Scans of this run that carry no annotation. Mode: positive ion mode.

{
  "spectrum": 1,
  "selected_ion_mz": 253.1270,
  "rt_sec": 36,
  "data": [[87.043,10],[93.049,7],[97.062,11],[103.035,5],[121.039,40],[122.042,5],[131.021,7],[139.048,65],[159.055,7],[177.061,5],[183.001,8],[190.091,7],[195.116,6],[196.021,5],[199.994,9],[210.088,5],[216.047,6],[216.082,7],[218.100,7],[227.022,6],[235.106,100],[236.107,8]]
}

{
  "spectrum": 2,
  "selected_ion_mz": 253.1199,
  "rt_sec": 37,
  "data": [[109.073,2],[115.085,3],[120.081,2],[121.037,18],[122.043,5],[137.073,2],[139.052,7],[147.064,3],[149.009,2],[157.099,2],[165.004,3],[167.087,3],[173.048,3],[174.079,2],[175.029,2],[196.128,2],[200.918,2],[201.101,2],[235.086,5],[235.111,34],[236.113,8],[253.119,100]]
}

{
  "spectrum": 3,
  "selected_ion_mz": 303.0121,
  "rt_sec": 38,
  "data": [[86.058,7],[86.096,7],[102.089,9],[108.068,9],[140.031,7],[143.037,8],[184.121,7],[185.082,33],[186.091,49],[204.038,16],[217.115,10],[219.037,12],[221.059,100],[222.059,45],[223.054,76],[224.060,14],[253.013,7],[266.065,7],[284.112,8],[284.160,11],[301.009,29],[301.118,7]]
}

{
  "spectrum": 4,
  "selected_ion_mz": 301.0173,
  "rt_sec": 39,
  "data": [[83.051,4],[136.929,5],[157.084,7],[159.078,6],[159.115,5],[169.042,5],[185.084,23],[186.089,42],[186.115,7],[187.095,7],[190.904,4],[200.128,4],[204.034,6],[205.034,5],[221.059,100],[222.064,9],[223.061,15],[279.123,4],[281.069,4],[299.146,9]]
}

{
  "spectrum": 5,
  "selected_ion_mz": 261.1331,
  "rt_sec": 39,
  "data": [[86.095,9],[87.099,7],[137.109,7],[171.097,8],[173.078,6],[174.997,7],[181.071,8],[188.061,6],[197.049,7],[200.082,7],[203.062,6],[203.081,12],[203.101,8],[204.083,12],[212.099,7],[220.055,8],[221.074,8],[225.127,9],[231.063,9],[245.179,7],[250.056,7],[261.133,100]]
}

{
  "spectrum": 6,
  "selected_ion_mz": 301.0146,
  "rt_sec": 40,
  "data": [[185.083,11],[186.090,40],[221.058,100],[222.064,16],[223.058,16],[299.140,5],[301.018,14]]
}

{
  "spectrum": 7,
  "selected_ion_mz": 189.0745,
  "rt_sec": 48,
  "data": [[95.084,6],[98.059,12],[98.981,8],[115.053,13],[117.943,8],[118.064,67],[119.070,9],[128.041,10],[142.064,8],[142.960,8],[143.074,8],[144.083,19],[145.088,6],[146.060,100],[147.062,7],[153.054,7],[157.098,8],[164.912,11],[170.059,18],[171.064,14],[176.057,7],[180.067,10]]
}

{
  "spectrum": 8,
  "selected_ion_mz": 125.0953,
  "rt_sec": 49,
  "data": [[82.073,8],[83.046,8],[84.960,6],[93.040,10],[97.990,8],[102.971,8],[107.086,21],[110.029,6],[125.098,100]]
}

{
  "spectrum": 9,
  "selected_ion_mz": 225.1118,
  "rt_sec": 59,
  "data": [[89.068,5],[108.086,8],[111.075,5],[111.988,7],[118.923,8],[123.077,5],[128.964,7],[135.077,6],[146.075,6],[147.103,5],[152.108,6],[169.104,5],[171.117,9],[191.179,6],[195.105,6],[203.051,7],[209.150,6],[225.110,100]]
}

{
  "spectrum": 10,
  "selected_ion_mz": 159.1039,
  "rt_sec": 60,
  "data": [[83.047,6],[97.063,41],[99.043,7],[99.083,10],[100.083,8],[106.989,11],[116.979,8],[123.069,8],[123.082,7],[125.036,7],[131.052,6],[139.049,7],[139.959,6],[141.089,100],[142.094,5],[142.938,8],[147.012,5],[155.046,9],[156.103,8],[159.101,22]]
}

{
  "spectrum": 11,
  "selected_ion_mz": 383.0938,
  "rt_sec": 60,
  "data": [[102.020,10],[127.037,7],[149.056,6],[170.999,8],[190.087,9],[203.064,7],[220.033,7],[225.108,34],[227.121,8],[237.095,7],[249.155,6],[256.047,6],[279.023,8],[281.062,7],[291.082,6],[293.145,7],[295.101,10],[331.033,8],[337.116,12],[338.079,6],[361.026,9],[383.095,100]]
}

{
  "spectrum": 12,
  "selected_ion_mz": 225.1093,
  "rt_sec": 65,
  "data": [[81.068,6],[98.979,4],[99.082,5],[112.960,4],[113.961,11],[120.079,5],[121.028,4],[128.934,6],[129.958,6],[131.088,14],[134.059,7],[146.086,5],[159.089,6],[161.947,5],[163.065,7],[166.123,14],[172.947,5],[182.084,6],[191.143,9],[198.090,5],[209.147,6],[225.108,100]]
}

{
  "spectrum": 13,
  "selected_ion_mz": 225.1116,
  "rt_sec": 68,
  "data": [[81.071,6],[90.060,6],[120.078,4],[127.038,6],[143.064,6],[150.097,6],[151.045,4],[161.072,6],[161.965,5],[173.136,4],[178.088,5],[185.962,4],[190.049,4],[190.132,6],[190.956,5],[195.131,4],[207.103,6],[209.079,4],[209.112,4],[212.950,4],[213.054,4],[225.109,100]]
}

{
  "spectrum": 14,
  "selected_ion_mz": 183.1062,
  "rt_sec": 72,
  "data": [[85.063,9],[95.085,9],[96.089,11],[99.043,10],[113.964,17],[123.079,40],[123.099,11],[125.058,28],[126.027,10],[129.959,10],[131.978,9],[132.962,11],[133.024,9],[141.079,19],[141.957,66],[147.081,14],[155.069,9],[158.027,11],[159.968,74],[165.091,100],[178.991,10],[181.044,10]]
}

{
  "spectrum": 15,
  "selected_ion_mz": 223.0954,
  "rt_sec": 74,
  "data": [[86.095,5],[97.065,4],[113.964,3],[123.118,4],[136.929,3],[137.095,3],[140.923,4],[141.931,4],[146.039,5],[149.098,5],[150.040,4],[159.048,3],[162.094,5],[165.068,3],[172.977,4],[180.977,4],[182.924,3],[184.019,3],[204.047,5],[205.086,3],[206.990,3],[223.095,100]]
}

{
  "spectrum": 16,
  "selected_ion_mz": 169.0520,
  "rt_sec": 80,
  "data": [[84.958,6],[95.047,5],[100.987,6],[109.026,21],[109.063,17],[125.057,5],[126.029,9],[141.037,6],[141.056,22],[141.092,6],[142.076,5],[144.986,6],[150.027,5],[150.097,4],[151.127,5],[160.056,5],[165.010,5],[169.050,100]]
}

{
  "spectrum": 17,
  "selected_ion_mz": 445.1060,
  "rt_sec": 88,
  "data": [[101.060,6],[115.079,6],[139.038,6],[196.879,6],[215.146,5],[235.104,6],[239.037,12],[241.143,5],[242.141,9],[265.149,8],[284.066,5],[290.087,5],[293.073,5],[295.067,7],[313.088,5],[317.104,5],[318.030,6],[321.992,5],[339.023,7],[356.826,5],[379.716,5],[445.112,100]]
}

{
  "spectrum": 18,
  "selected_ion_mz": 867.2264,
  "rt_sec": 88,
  "data": [[127.039,6],[142.942,8],[161.024,5],[242.993,6],[291.085,7],[292.097,11],[349.049,6],[364.914,6],[408.061,7],[438.808,6],[445.108,100],[446.103,12],[477.450,5],[508.000,5],[509.729,5],[568.631,11],[716.082,6],[729.659,10],[757.942,6],[811.073,6],[828.121,7],[853.015,5]]
}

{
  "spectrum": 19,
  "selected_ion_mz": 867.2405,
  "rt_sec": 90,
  "data": [[139.039,13],[163.060,5],[235.129,5],[245.194,6],[247.054,6],[261.042,6],[291.090,17],[445.106,100],[445.160,7],[446.110,16],[447.109,11],[448.135,7],[477.977,7],[521.083,7],[538.536,6],[547.030,6],[550.543,6],[553.174,5],[654.654,6],[659.996,5],[714.122,6],[760.902,7]]
}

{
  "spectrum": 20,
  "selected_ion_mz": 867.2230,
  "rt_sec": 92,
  "data": [[139.036,12],[190.007,6],[245.189,6],[291.085,43],[292.088,10],[293.041,4],[320.996,4],[423.141,12],[424.134,5],[425.125,14],[433.987,6],[445.114,100],[446.113,34],[465.070,9],[471.118,4],[486.493,5],[533.124,7],[535.198,4],[570.143,5],[579.128,6],[582.132,5],[709.076,4]]
}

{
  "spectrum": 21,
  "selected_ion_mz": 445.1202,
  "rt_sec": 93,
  "data": [[108.990,57],[115.085,41],[123.045,41],[137.094,43],[145.061,39],[199.071,53],[205.074,61],[249.076,43],[253.109,61],[273.089,43],[291.085,37],[302.872,53],[306.943,51],[321.066,39],[368.046,53],[379.043,37],[383.181,100],[385.121,63],[402.203,53],[425.211,45],[429.185,37],[440.983,67]]
}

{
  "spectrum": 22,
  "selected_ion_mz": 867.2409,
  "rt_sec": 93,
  "data": [[167.108,4],[211.071,5],[250.082,4],[257.044,4],[291.086,13],[292.030,4],[292.089,14],[318.069,5],[429.119,5],[445.068,4],[445.110,100],[446.113,28],[447.118,8],[479.071,5],[596.041,5],[655.202,6],[706.974,4]]
}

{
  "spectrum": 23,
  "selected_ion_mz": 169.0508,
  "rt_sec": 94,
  "data": [[109.026,12],[110.070,2],[111.007,5],[126.030,5],[141.054,39],[146.994,2],[151.077,5],[169.050,100]]
}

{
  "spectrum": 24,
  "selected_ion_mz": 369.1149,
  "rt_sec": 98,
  "data": [[97.026,10],[97.064,7],[101.062,9],[126.030,6],[140.039,6],[145.018,7],[156.077,7],[171.105,10],[176.044,9],[186.116,7],[201.014,9],[209.088,7],[217.069,7],[254.095,7],[256.159,8],[262.093,8],[271.103,7],[317.079,7],[321.122,18],[340.116,9],[351.163,6],[369.119,100]]
}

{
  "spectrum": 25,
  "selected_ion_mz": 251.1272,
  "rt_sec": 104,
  "data": [[129.059,7],[144.101,5],[147.111,5],[150.062,5],[154.942,5],[157.080,5],[181.028,6],[187.097,4],[191.177,4],[192.046,6],[199.030,6],[206.131,5],[207.079,5],[207.108,5],[211.066,6],[215.113,5],[218.050,6],[220.994,7],[226.916,6],[227.033,5],[230.999,6],[251.124,100]]
}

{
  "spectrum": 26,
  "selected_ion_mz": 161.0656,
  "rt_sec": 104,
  "data": [[104.030,5],[124.086,5],[126.046,5],[132.086,6],[138.045,6],[139.044,7],[147.048,6],[161.065,100]]
}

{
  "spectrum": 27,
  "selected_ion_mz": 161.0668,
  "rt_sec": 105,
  "data": [[100.992,6],[108.032,5],[113.033,4],[117.056,6],[124.045,8],[137.055,13],[141.953,5],[142.950,8],[145.016,5],[149.034,8],[161.065,100]]
}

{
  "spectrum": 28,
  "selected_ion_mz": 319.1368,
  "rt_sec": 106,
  "data": [[86.094,7],[98.979,8],[112.993,7],[123.044,19],[129.054,11],[159.051,7],[173.127,12],[179.017,8],[184.074,7],[185.081,16],[192.009,7],[199.083,9],[230.135,8],[232.077,8],[254.137,7],[261.132,10],[264.093,11],[267.165,9],[299.155,11],[300.187,8],[317.154,11],[319.137,100]]
}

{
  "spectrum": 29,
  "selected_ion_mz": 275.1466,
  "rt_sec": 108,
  "data": [[80.043,6],[85.044,6],[102.052,5],[116.034,18],[121.040,7],[136.072,8],[136.924,9],[139.114,6],[147.012,5],[149.949,7],[162.039,13],[173.077,11],[185.049,5],[185.076,6],[192.136,8],[231.119,6],[235.069,7],[247.112,5],[253.058,5],[264.131,11],[273.064,8],[275.144,100]]
}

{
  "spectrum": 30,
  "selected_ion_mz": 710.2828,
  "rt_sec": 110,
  "data": [[139.038,6],[153.057,7],[158.977,5],[185.080,100],[186.085,17],[201.025,5],[206.055,4],[300.089,4],[339.089,4],[347.133,36],[351.103,4],[352.147,5],[353.089,6],[360.042,5],[365.102,5],[366.103,5],[369.118,29],[398.165,4],[469.130,5],[474.222,5],[528.669,6],[574.605,5]]
}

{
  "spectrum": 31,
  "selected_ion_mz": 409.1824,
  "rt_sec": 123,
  "data": [[120.068,6],[189.046,11],[209.084,6],[211.117,7],[222.068,10],[223.093,7],[224.096,8],[242.033,7],[243.037,6],[311.189,6],[321.115,11],[341.142,6],[350.064,7],[352.171,8],[365.146,24],[368.225,6],[369.218,7],[377.125,8],[379.126,7],[392.706,11],[407.137,7],[409.180,100]]
}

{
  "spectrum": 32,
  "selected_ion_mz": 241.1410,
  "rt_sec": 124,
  "data": [[86.094,24],[89.058,9],[95.046,5],[119.093,12],[127.074,6],[127.093,6],[132.105,9],[151.079,6],[163.114,6],[163.998,6],[171.038,8],[173.006,7],[177.054,7],[177.089,9],[181.115,9],[185.921,7],[194.084,11],[197.126,14],[206.164,8],[223.080,7],[223.156,12],[241.144,100]]
}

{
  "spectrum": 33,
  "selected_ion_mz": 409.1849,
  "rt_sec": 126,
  "data": [[89.048,4],[130.084,4],[132.040,4],[132.064,4],[144.100,5],[165.068,4],[193.065,5],[209.069,4],[234.110,4],[237.040,4],[243.038,4],[263.100,4],[298.138,4],[312.076,5],[322.986,4],[347.099,4],[368.224,14],[376.172,4],[380.199,5],[391.196,21],[407.182,6],[409.186,100]]
}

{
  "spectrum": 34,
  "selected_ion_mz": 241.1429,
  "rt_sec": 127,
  "data": [[85.066,5],[86.093,11],[110.066,6],[119.082,8],[128.066,5],[139.076,7],[149.060,6],[149.094,12],[149.126,7],[162.045,7],[178.068,8],[180.142,5],[205.083,10],[207.138,5],[211.140,5],[223.109,12],[224.137,5],[225.117,13],[228.071,6],[230.069,8],[232.017,7],[241.141,100]]
}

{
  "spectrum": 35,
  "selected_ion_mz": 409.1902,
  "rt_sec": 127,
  "data": [[129.105,5],[155.059,5],[173.102,6],[186.169,5],[193.061,6],[195.094,8],[199.909,6],[209.079,9],[215.059,7],[223.088,8],[225.109,7],[237.081,6],[274.985,5],[294.153,5],[309.040,5],[349.678,5],[358.994,6],[368.240,6],[389.142,7],[391.189,26],[407.188,24],[409.191,100]]
}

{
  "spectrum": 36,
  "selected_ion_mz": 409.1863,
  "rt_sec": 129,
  "data": [[149.097,3],[167.060,3],[192.078,3],[195.113,4],[223.095,3],[234.142,3],[237.114,3],[240.089,4],[245.105,3],[249.085,3],[249.128,3],[252.100,4],[293.102,3],[299.059,3],[317.093,3],[331.126,3],[346.667,3],[391.101,3],[391.194,10],[407.183,12],[407.231,5],[409.185,100]]
}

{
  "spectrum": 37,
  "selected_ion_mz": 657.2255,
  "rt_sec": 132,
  "data": [[81.067,4],[156.012,42],[268.123,4],[269.123,5],[271.032,100],[272.033,26],[273.029,7],[345.216,6],[385.218,6],[409.189,5],[419.140,4],[474.283,5],[481.958,4],[512.143,4],[609.469,5]]
}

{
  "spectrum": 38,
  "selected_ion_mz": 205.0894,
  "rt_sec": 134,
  "data": [[99.041,5],[102.947,5],[104.029,7],[110.071,5],[118.066,4],[119.078,7],[125.099,5],[130.026,8],[139.052,4],[143.100,6],[145.932,4],[149.098,17],[151.105,5],[153.095,4],[161.060,18],[163.036,10],[176.062,5],[181.061,8],[183.070,9],[187.115,4],[201.011,6],[205.089,100]]
}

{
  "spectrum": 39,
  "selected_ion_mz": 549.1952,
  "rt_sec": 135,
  "data": [[127.111,10],[137.060,15],[139.056,9],[140.065,8],[143.119,8],[207.141,13],[253.160,8],[267.159,8],[281.138,8],[283.148,15],[287.172,17],[295.196,10],[324.076,7],[387.146,9],[458.132,8],[482.315,8],[482.662,14],[505.188,9],[518.232,9],[537.706,9],[547.196,8],[549.194,100]]
}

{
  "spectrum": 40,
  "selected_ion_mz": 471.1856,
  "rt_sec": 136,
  "data": [[185.045,7],[202.091,7],[203.105,7],[234.087,13],[243.078,8],[244.087,7],[263.018,7],[283.152,14],[292.154,7],[327.202,6],[361.078,7],[373.106,7],[381.082,6],[395.887,6],[396.134,7],[453.160,7],[453.283,6],[469.134,12],[469.171,29],[469.218,10],[469.250,9],[471.186,100]]
}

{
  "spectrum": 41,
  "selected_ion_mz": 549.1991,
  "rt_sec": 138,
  "data": [[86.057,8],[193.170,6],[202.087,9],[220.157,7],[243.159,7],[249.082,6],[267.122,9],[267.161,9],[271.107,8],[281.137,7],[283.147,8],[297.128,7],[352.113,7],[387.145,16],[411.793,10],[443.114,9],[466.163,12],[512.219,7],[515.284,7],[546.339,14],[547.271,10],[549.197,100]]
}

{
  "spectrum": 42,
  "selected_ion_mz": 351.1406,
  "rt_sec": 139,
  "data": [[89.059,5],[141.089,4],[151.112,4],[181.057,5],[183.098,6],[191.092,4],[192.056,4],[252.111,6],[260.098,5],[265.084,5],[265.139,6],[275.067,4],[279.095,6],[288.140,5],[291.114,5],[293.133,6],[294.054,4],[307.154,5],[310.222,5],[333.145,5],[349.173,6],[351.142,100]]
}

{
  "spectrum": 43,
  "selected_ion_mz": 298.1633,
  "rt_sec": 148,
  "data": [[107.046,8],[116.026,7],[125.063,6],[131.074,6],[137.065,8],[151.076,10],[154.977,6],[173.092,9],[185.119,8],[193.137,11],[206.147,9],[209.086,7],[209.164,7],[217.085,8],[229.151,7],[239.135,7],[263.075,9],[279.153,20],[280.126,9],[280.991,7],[281.127,10],[298.163,100]]
}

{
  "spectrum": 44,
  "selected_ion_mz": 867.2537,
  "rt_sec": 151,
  "data": [[156.010,32],[249.119,15],[267.123,7],[285.022,100],[286.030,14],[287.018,35],[605.232,6]]
}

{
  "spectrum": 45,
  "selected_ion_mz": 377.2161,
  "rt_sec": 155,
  "data": [[95.041,5],[120.082,9],[121.039,7],[125.063,4],[136.073,5],[147.053,4],[170.059,4],[181.064,4],[182.086,5],[205.119,4],[210.131,4],[213.047,4],[220.052,4],[235.116,5],[237.064,4],[241.080,7],[318.176,5],[348.240,4],[371.162,5],[375.142,5],[375.192,4],[377.213,100]]
}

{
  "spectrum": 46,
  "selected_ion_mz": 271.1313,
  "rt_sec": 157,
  "data": [[99.042,14],[109.027,9],[123.086,9],[146.018,11],[152.043,9],[153.129,11],[159.063,10],[164.028,10],[176.089,11],[182.042,11],[183.083,15],[196.089,21],[200.072,11],[207.057,16],[216.071,10],[219.171,9],[227.104,17],[238.145,9],[249.118,49],[251.079,11],[268.028,9],[271.135,100]]
}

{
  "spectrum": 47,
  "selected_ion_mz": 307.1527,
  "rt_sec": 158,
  "data": [[105.031,5],[108.073,5],[121.042,6],[123.085,4],[127.052,5],[135.118,4],[139.052,5],[146.997,4],[155.029,5],[207.100,9],[232.102,4],[247.109,5],[249.119,5],[251.124,6],[253.090,4],[265.021,5],[265.153,4],[272.126,4],[289.134,6],[289.174,6],[305.131,7],[307.154,100]]
}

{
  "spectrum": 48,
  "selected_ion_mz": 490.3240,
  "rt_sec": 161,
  "data": [[87.040,13],[89.057,40],[133.086,32],[177.111,36],[178.114,11],[191.071,10],[237.116,10],[263.977,10],[265.145,11],[267.160,11],[283.089,11],[315.124,11],[315.153,14],[371.232,18],[415.261,17],[429.170,13],[455.282,10],[473.296,100],[474.307,12],[488.222,19],[488.283,11],[490.329,74]]
}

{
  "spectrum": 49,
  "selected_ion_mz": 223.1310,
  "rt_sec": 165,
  "data": [[95.083,7],[128.000,6],[129.065,7],[131.071,5],[137.098,6],[139.074,6],[151.076,7],[160.081,7],[161.096,5],[167.107,6],[178.093,7],[179.129,5],[182.094,9],[182.961,5],[187.035,10],[187.076,5],[198.954,10],[201.010,6],[205.126,11],[206.161,7],[211.070,5],[223.134,100]]
}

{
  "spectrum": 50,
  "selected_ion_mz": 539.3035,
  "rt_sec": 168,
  "data": [[133.064,2],[137.060,10],[145.050,1],[151.040,2],[163.076,3],[181.050,11],[182.052,2],[184.075,2],[267.159,5],[268.166,2],[281.134,2],[282.089,1],[321.976,2],[327.157,4],[345.165,2],[346.958,1],[386.108,2],[401.146,1],[536.315,2],[537.254,4],[537.286,2],[539.303,100]]
}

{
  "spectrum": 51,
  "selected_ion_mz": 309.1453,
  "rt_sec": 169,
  "data": [[81.033,2],[121.039,2],[137.059,3],[139.053,7],[147.038,2],[174.971,3],[181.046,2],[189.076,1],[215.059,1],[235.106,2],[255.109,1],[271.097,2],[275.093,1],[279.091,1],[287.117,2],[289.172,2],[291.135,12],[291.198,2],[292.147,1],[299.137,2],[307.153,20],[309.145,100]]
}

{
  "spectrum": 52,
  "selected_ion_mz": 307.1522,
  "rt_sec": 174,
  "data": [[129.101,2],[175.117,2],[177.091,3],[208.084,2],[223.030,2],[233.085,2],[235.112,2],[239.074,3],[242.072,2],[242.997,2],[245.161,3],[250.099,2],[273.198,3],[277.083,2],[279.149,2],[287.206,2],[289.139,5],[289.177,2],[291.129,2],[305.137,10],[305.186,2],[307.153,100]]
}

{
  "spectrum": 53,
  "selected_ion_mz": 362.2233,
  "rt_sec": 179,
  "data": [[80.053,22],[89.058,76],[102.067,18],[111.073,7],[124.079,25],[133.086,100],[146.093,16],[155.098,32],[175.097,7],[177.113,44],[199.126,13],[221.143,8]]
}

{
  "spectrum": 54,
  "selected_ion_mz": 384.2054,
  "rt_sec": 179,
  "data": [[87.047,2],[89.058,9],[133.086,10],[137.062,3],[155.106,2],[166.091,7],[168.070,2],[176.108,2],[177.114,4],[178.114,2],[181.044,3],[188.105,8],[203.024,2],[210.111,2],[222.141,2],[229.083,2],[232.132,2],[373.211,3],[373.722,2],[381.702,5],[382.197,9],[384.204,100]]
}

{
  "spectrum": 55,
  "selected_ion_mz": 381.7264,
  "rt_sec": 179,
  "data": [[87.043,16],[89.059,100],[90.061,22],[133.084,53],[144.077,61],[145.015,13],[151.096,14],[166.091,65],[177.110,42],[188.102,58],[189.045,16],[210.118,56],[221.140,28],[232.131,28],[243.152,23],[254.140,24],[262.132,17],[359.184,17],[362.722,21],[373.218,40],[373.710,16],[379.194,17]]
}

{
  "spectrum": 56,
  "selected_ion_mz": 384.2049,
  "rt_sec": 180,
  "data": [[89.057,4],[115.058,3],[125.055,2],[133.084,13],[144.077,11],[166.090,6],[179.035,3],[182.063,3],[188.106,7],[203.070,3],[204.069,2],[207.011,2],[211.091,4],[231.070,3],[353.107,2],[357.074,2],[373.216,4],[373.726,4],[375.711,2],[381.698,3],[382.196,8],[384.205,100]]
}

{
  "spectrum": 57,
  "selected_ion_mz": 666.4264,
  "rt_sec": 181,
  "data": [[133.090,17],[134.091,8],[177.093,9],[180.067,8],[197.081,10],[221.140,12],[268.160,10],[285.122,9],[321.172,9],[333.957,11],[337.161,11],[351.178,16],[351.217,9],[353.187,12],[367.216,10],[381.187,13],[423.193,9],[529.168,10],[621.130,11],[649.404,19],[664.253,13],[666.433,100]]
}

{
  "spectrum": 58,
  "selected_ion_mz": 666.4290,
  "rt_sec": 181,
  "data": [[87.083,8],[89.057,47],[123.043,10],[131.125,10],[133.086,15],[171.115,8],[283.116,9],[323.178,8],[335.207,8],[341.166,12],[351.211,10],[365.182,8],[367.211,10],[417.153,9],[477.155,8],[649.409,10],[650.391,11],[663.263,8],[664.274,15],[664.348,12],[664.417,8],[666.423,100]]
}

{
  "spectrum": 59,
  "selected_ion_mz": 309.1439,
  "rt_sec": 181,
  "data": [[99.079,4],[273.120,8],[291.134,100],[292.138,26],[307.156,12],[309.145,63]]
}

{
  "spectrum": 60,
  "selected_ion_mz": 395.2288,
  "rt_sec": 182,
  "data": [[87.047,6],[89.058,100],[102.065,9],[111.072,9],[122.066,5],[123.037,5],[124.080,7],[133.085,76],[144.078,29],[151.040,5],[155.099,16],[166.091,27],[177.114,53],[188.104,25],[195.122,5],[199.125,19],[210.117,18],[221.139,10],[232.127,5],[243.154,6],[353.226,5],[393.191,10]]
}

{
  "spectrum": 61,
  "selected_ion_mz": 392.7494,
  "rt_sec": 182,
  "data": [[80.053,19],[87.043,12],[89.059,100],[90.060,7],[102.067,12],[124.080,20],[133.086,90],[144.078,22],[146.095,11],[151.037,7],[155.097,21],[166.090,21],[177.113,22],[188.105,15],[199.127,23],[210.118,7],[221.141,37],[243.149,10],[327.196,9],[374.114,6],[384.231,20],[391.176,10]]
}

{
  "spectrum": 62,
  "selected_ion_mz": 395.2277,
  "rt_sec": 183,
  "data": [[80.056,9],[89.059,100],[102.067,21],[124.079,10],[133.086,99],[144.077,47],[155.099,15],[166.092,51],[177.114,62],[188.103,23],[195.110,7],[197.081,10],[199.127,13],[207.106,7],[210.116,26],[221.140,12],[232.132,11],[243.159,10],[276.164,7],[283.175,8],[373.214,9],[384.236,14]]
}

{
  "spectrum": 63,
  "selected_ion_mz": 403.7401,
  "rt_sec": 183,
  "data": [[89.058,99],[133.085,100],[134.089,18],[135.119,24],[144.074,40],[166.091,66],[177.112,47],[188.103,51],[195.112,16],[210.118,52],[221.137,18],[232.131,23],[233.071,15],[254.147,27],[263.136,15],[283.178,16],[349.218,16],[375.198,20],[381.226,16],[395.224,26],[395.733,25],[401.118,29]]
}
